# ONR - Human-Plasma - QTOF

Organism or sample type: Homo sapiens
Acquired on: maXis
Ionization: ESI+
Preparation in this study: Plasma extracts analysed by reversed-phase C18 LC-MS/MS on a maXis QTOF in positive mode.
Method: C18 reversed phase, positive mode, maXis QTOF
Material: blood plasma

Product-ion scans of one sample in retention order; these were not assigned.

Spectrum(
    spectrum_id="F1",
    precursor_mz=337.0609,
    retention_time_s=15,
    ions={337.061: 100, 279.056: 69, 204.024: 69, 132.002: 47, 146.018: 34, 203.076: 30, 178.008: 26, 175.044: 24, 233.049: 20, 138.052: 18, 221.050: 13, 261.045: 13, 160.034: 11, 217.055: 8, 247.065: 7, 235.064: 7, 164.027: 7, 189.060: 7, 221.086: 6, 203.044: 6, 134.018: 5, 190.007: 5}
)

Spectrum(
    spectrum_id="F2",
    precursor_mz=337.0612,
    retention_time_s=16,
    ions={337.062: 100, 279.056: 75, 204.024: 62, 132.003: 50, 146.018: 34, 203.076: 28, 178.008: 23, 233.050: 21, 175.045: 21, 261.044: 13, 138.052: 12, 221.050: 8, 160.034: 8, 217.056: 8, 280.059: 7, 235.065: 6, 247.064: 6, 189.061: 6, 221.088: 6, 293.072: 5, 177.060: 4, 164.028: 4}
)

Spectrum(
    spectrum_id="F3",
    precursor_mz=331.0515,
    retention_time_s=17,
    ions={225.053: 100, 181.064: 59, 287.055: 58, 243.063: 55, 269.043: 45, 183.042: 37, 199.075: 34, 207.044: 30, 124.006: 25, 128.001: 22, 179.049: 21, 138.022: 20, 172.027: 20, 305.066: 18, 331.054: 18, 261.071: 18, 213.053: 17, 142.019: 16, 155.049: 16, 146.011: 16, 251.033: 15, 217.085: 15}
)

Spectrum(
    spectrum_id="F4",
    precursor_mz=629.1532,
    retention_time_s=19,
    ions={337.061: 100, 315.078: 13, 338.065: 13, 339.066: 4, 160.059: 3, 331.038: 3, 293.102: 3, 258.980: 2}
)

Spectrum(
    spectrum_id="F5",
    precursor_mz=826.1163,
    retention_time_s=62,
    ions={622.028: 100, 188.070: 30, 623.032: 16, 205.098: 9, 189.073: 6, 249.061: 5, 540.003: 4, 146.060: 2}
)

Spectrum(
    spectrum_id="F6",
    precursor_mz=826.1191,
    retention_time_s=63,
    ions={622.029: 100, 188.070: 39, 623.032: 13, 205.097: 11, 249.061: 6, 189.074: 4, 624.030: 3, 146.058: 2}
)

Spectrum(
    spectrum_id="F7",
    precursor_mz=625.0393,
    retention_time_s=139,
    ions={622.028: 100, 623.032: 18, 540.005: 10, 477.988: 4, 558.016: 4, 455.990: 2, 393.971: 2, 475.994: 2}
)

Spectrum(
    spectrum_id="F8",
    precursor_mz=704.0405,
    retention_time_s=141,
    ions={644.013: 100, 645.008: 11, 232.984: 6, 582.022: 6, 602.026: 5}
)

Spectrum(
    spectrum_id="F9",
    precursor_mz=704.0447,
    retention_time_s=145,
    ions={644.009: 100, 645.013: 12, 602.029: 8, 135.005: 4}
)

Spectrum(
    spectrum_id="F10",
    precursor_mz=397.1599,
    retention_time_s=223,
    ions={397.160: 100, 361.179: 11, 232.167: 5, 135.001: 4}
)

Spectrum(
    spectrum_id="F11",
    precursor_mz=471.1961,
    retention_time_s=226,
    ions={471.196: 100, 435.219: 13, 156.078: 8, 254.104: 6, 353.090: 4, 436.224: 3, 318.063: 3, 108.044: 3, 311.081: 2, 156.016: 2, 437.115: 2}
)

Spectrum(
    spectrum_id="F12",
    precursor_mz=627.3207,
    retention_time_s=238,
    ions={627.318: 100, 624.033: 62, 625.031: 13, 569.329: 6, 542.014: 4, 477.993: 4, 570.310: 3, 622.034: 3}
)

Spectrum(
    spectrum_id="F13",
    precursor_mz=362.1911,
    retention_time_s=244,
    ions={362.190: 100, 267.053: 14, 359.183: 13, 129.053: 11}
)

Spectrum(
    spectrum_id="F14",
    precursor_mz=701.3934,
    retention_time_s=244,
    ions={701.393: 100, 644.011: 11, 699.347: 1, 417.008: 1, 645.004: 1}
)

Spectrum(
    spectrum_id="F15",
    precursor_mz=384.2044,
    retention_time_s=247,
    ions={384.202: 100, 381.696: 14, 89.058: 8, 133.090: 7, 84.959: 7}
)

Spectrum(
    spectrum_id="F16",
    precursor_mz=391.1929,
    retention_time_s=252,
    ions={206.133: 100, 205.131: 77, 178.119: 30, 207.136: 18, 179.123: 17, 133.084: 13, 89.060: 8}
)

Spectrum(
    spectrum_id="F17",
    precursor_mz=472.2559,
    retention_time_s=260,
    ions={472.257: 100, 469.247: 4, 133.086: 4, 290.212: 4, 469.748: 2, 89.059: 2, 177.112: 2, 144.074: 1, 207.052: 1, 470.250: 1, 188.097: 1}
)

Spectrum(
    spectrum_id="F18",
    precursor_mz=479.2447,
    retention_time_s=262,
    ions={479.246: 100, 133.085: 11, 177.115: 7, 203.074: 7, 332.218: 6, 154.933: 5}
)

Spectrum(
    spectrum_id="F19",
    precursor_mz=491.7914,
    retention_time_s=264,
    ions={489.163: 100, 453.183: 27, 490.162: 20, 355.041: 11, 159.112: 9, 262.121: 8}
)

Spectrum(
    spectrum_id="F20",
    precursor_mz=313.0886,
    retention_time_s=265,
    ions={156.076: 100, 156.010: 38, 108.044: 34, 311.080: 17, 92.049: 15, 245.103: 13, 154.060: 10, 218.022: 9, 173.057: 8, 157.079: 7, 155.068: 7, 230.080: 5, 141.052: 3, 127.049: 3, 157.014: 3, 109.047: 3}
)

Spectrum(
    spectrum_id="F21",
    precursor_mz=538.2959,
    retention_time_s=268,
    ions={538.295: 100, 133.086: 3, 177.110: 2, 89.059: 2, 535.303: 2, 535.794: 1, 536.284: 1, 144.078: 1}
)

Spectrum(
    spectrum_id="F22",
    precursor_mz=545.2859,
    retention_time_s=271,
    ions={545.284: 100, 516.285: 11, 133.086: 9, 89.059: 9, 331.221: 8, 141.016: 5, 144.074: 5, 221.139: 5}
)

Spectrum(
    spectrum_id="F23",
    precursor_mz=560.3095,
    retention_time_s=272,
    ions={560.310: 100, 89.058: 3, 557.304: 3, 558.301: 2, 543.290: 2}
)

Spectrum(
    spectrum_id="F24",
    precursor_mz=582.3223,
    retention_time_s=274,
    ions={582.322: 100, 134.999: 2, 144.076: 2}
)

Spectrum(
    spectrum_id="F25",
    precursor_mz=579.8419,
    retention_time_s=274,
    ions={177.109: 100}
)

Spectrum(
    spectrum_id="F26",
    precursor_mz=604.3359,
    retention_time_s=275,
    ions={604.335: 100, 133.086: 3, 601.822: 3, 601.320: 2, 89.059: 2, 144.079: 2, 188.100: 2, 177.111: 1}
)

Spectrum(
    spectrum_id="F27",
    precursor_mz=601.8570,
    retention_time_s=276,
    ions={600.296: 100, 144.077: 49}
)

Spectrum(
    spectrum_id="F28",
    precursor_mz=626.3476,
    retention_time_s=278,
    ions={623.033: 100, 624.034: 29, 626.344: 17, 541.009: 13, 622.032: 5, 559.017: 3, 478.990: 3, 540.004: 3, 476.991: 3, 133.084: 3, 393.968: 2, 415.976: 2}
)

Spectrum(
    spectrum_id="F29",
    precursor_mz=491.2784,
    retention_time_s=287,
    ions={346.242: 100, 474.288: 88, 133.083: 85, 89.057: 74, 488.587: 64, 488.293: 54, 475.282: 51, 489.258: 48, 285.116: 47, 102.067: 46, 364.255: 41}
)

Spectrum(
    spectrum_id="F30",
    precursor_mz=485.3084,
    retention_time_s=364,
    ions={485.309: 100, 483.286: 16, 482.271: 7}
)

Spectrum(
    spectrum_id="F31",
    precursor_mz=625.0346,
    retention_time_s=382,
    ions={622.028: 100, 623.031: 19, 540.006: 12, 477.988: 5, 558.017: 3, 475.993: 3, 393.969: 2}
)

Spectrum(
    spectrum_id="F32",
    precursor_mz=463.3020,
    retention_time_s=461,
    ions={463.302: 100, 165.090: 57, 345.239: 14, 343.219: 9, 166.093: 8, 159.122: 5, 156.075: 5}
)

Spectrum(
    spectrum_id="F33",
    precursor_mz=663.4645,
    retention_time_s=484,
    ions={663.465: 100, 425.283: 5, 343.225: 2, 622.029: 2}
)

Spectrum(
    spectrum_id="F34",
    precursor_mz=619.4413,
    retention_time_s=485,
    ions={540.005: 100, 619.438: 98, 477.991: 39, 558.017: 30, 475.994: 23, 393.970: 21, 415.972: 14, 455.988: 14, 413.976: 13, 331.955: 8, 351.961: 7, 541.008: 7, 289.944: 7, 353.953: 6, 457.982: 6, 291.945: 4, 269.937: 3, 602.022: 3, 311.948: 3, 329.957: 3, 478.985: 3, 204.973: 3}
)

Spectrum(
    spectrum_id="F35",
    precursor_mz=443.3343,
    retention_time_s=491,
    ions={443.335: 100, 389.346: 19, 390.345: 6, 81.069: 5, 137.096: 5}
)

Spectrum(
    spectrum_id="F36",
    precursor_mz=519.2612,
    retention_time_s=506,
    ions={519.260: 100, 363.176: 11, 251.047: 8, 307.111: 8, 517.374: 7, 449.286: 3, 516.383: 3, 419.236: 3}
)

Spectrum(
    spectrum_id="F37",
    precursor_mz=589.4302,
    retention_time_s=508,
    ions={589.430: 100, 587.549: 26, 519.253: 3, 198.862: 2, 82.947: 2}
)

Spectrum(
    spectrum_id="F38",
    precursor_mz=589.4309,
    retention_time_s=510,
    ions={587.550: 100, 589.429: 70, 519.251: 10, 587.431: 6, 416.149: 5}
)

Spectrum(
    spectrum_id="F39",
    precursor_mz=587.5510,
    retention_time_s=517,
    ions={587.548: 100, 558.017: 4}
)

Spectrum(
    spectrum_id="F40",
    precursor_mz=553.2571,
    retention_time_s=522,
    ions={553.256: 100, 550.628: 71, 551.634: 38, 419.181: 5, 298.351: 3, 95.086: 2}
)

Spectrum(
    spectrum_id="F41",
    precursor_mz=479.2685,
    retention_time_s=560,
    ions={479.267: 100, 184.888: 22, 244.841: 5}
)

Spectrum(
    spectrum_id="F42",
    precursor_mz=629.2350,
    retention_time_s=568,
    ions={331.102: 100, 343.103: 30, 332.106: 19, 344.106: 6, 629.230: 4, 299.114: 2, 313.091: 2}
)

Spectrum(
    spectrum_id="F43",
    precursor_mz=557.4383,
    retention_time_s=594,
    ions={557.440: 100, 184.888: 20, 284.812: 9, 80.948: 8, 242.846: 7}
)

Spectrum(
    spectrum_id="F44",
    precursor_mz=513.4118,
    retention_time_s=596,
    ions={513.411: 100, 242.845: 10, 511.294: 10, 283.271: 6, 181.083: 5, 184.888: 5, 256.260: 5, 300.810: 4}
)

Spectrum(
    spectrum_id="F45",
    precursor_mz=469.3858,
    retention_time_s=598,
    ions={469.386: 100, 466.536: 20, 80.948: 9, 184.887: 8, 282.264: 7}
)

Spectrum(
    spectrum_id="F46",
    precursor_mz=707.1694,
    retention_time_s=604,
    ions={707.170: 100, 355.070: 5, 357.069: 5, 356.066: 3, 225.040: 2, 282.051: 2, 285.010: 2, 361.026: 2, 283.045: 2, 432.089: 2, 184.890: 2, 224.060: 2, 287.010: 2, 299.063: 2, 431.091: 2, 196.864: 1, 286.010: 1, 373.099: 1, 82.944: 1, 343.017: 1, 358.067: 1, 430.087: 1}
)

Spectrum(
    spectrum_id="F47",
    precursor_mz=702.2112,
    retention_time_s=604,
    ions={355.069: 100, 299.062: 46, 359.028: 40, 223.062: 34, 285.009: 30, 356.069: 27, 371.100: 26, 341.016: 23, 429.089: 21, 281.050: 20, 357.068: 18, 297.078: 16, 73.046: 13, 225.044: 13, 224.065: 9, 430.081: 9, 300.063: 8, 301.061: 8, 149.044: 8, 342.018: 7, 266.997: 7, 184.886: 7}
)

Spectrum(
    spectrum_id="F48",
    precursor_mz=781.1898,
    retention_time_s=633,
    ions={781.188: 100, 357.068: 9, 356.069: 5, 355.071: 5, 223.066: 4, 360.030: 4, 285.001: 4, 266.997: 3, 359.027: 3, 361.028: 3, 287.005: 3, 372.104: 3, 284.812: 3, 358.067: 2, 300.063: 2, 299.065: 2, 373.092: 2, 297.083: 2, 430.090: 2, 301.055: 2, 225.044: 2, 342.773: 2}
)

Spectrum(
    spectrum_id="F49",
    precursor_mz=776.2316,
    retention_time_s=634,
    ions={355.070: 100, 371.100: 63, 223.063: 44, 356.069: 43, 299.062: 36, 429.091: 27, 359.027: 26, 285.008: 25, 357.069: 24, 373.093: 22, 281.051: 20, 372.101: 16, 297.081: 15, 431.092: 14, 445.116: 14, 225.041: 12, 360.022: 12, 415.039: 11, 430.087: 11, 149.042: 11, 283.052: 10, 300.063: 9}
)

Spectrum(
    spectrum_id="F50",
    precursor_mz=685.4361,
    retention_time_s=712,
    ions={685.436: 100}
)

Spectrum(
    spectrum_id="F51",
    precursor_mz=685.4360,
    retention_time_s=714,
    ions={685.436: 100}
)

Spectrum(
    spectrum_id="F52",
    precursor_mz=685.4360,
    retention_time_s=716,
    ions={685.437: 100, 685.335: 1}
)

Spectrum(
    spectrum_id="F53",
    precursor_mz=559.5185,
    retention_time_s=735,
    ions={559.518: 100, 197.079: 4, 107.967: 4, 181.080: 3, 239.127: 3, 557.403: 3, 223.092: 2, 283.113: 2, 183.060: 2, 158.960: 2, 273.138: 2, 557.496: 2, 165.051: 2, 251.132: 2, 163.073: 2, 293.169: 2, 193.083: 2, 175.036: 2, 137.054: 2}
)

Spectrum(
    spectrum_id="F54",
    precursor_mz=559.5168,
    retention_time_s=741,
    ions={559.516: 100, 557.480: 5, 90.977: 4, 123.041: 4, 237.108: 4, 195.097: 4, 181.079: 3, 279.117: 2, 255.116: 2, 321.138: 2}
)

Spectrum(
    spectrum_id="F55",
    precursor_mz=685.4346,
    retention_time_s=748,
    ions={685.439: 100, 197.074: 8, 226.955: 7, 682.561: 5, 211.100: 5, 683.637: 5, 218.914: 4, 215.027: 4, 309.163: 4, 329.155: 4, 683.328: 3}
)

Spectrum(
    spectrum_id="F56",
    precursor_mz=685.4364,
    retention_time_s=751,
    ions={685.437: 100, 158.965: 10, 226.950: 10, 197.078: 9, 123.041: 9, 683.433: 8, 181.081: 6, 343.136: 6, 195.103: 6, 683.627: 5, 251.090: 5, 329.158: 5, 293.133: 5, 216.920: 4, 223.093: 4, 413.179: 4, 193.082: 4}
)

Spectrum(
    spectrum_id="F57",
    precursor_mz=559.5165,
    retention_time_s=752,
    ions={559.519: 100, 90.976: 12, 123.041: 10, 191.029: 7, 172.979: 7, 163.071: 6, 158.962: 6, 125.022: 5, 181.082: 5, 197.080: 5, 205.043: 5, 226.950: 5, 132.987: 4, 557.379: 4, 139.035: 4, 557.282: 4, 357.161: 4}
)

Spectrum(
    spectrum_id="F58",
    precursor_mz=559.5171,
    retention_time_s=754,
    ions={559.518: 100, 158.964: 13, 226.950: 10, 557.449: 9, 181.082: 7, 557.399: 6, 197.075: 6, 123.041: 5, 255.116: 5, 267.119: 5, 265.105: 4, 251.123: 4, 223.097: 4, 216.924: 4, 217.103: 4, 121.060: 3}
)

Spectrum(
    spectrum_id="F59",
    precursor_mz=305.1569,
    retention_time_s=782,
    ions={305.158: 100, 303.141: 13, 249.108: 5, 91.056: 5, 80.946: 5}
)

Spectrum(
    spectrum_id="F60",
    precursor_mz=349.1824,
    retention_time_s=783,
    ions={349.184: 100, 347.169: 20, 293.134: 7, 347.132: 4, 82.944: 4, 193.088: 4, 123.038: 4}
)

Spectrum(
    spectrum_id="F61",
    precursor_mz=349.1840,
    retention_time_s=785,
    ions={349.183: 100, 347.167: 22, 123.040: 5, 293.131: 5, 347.210: 4}
)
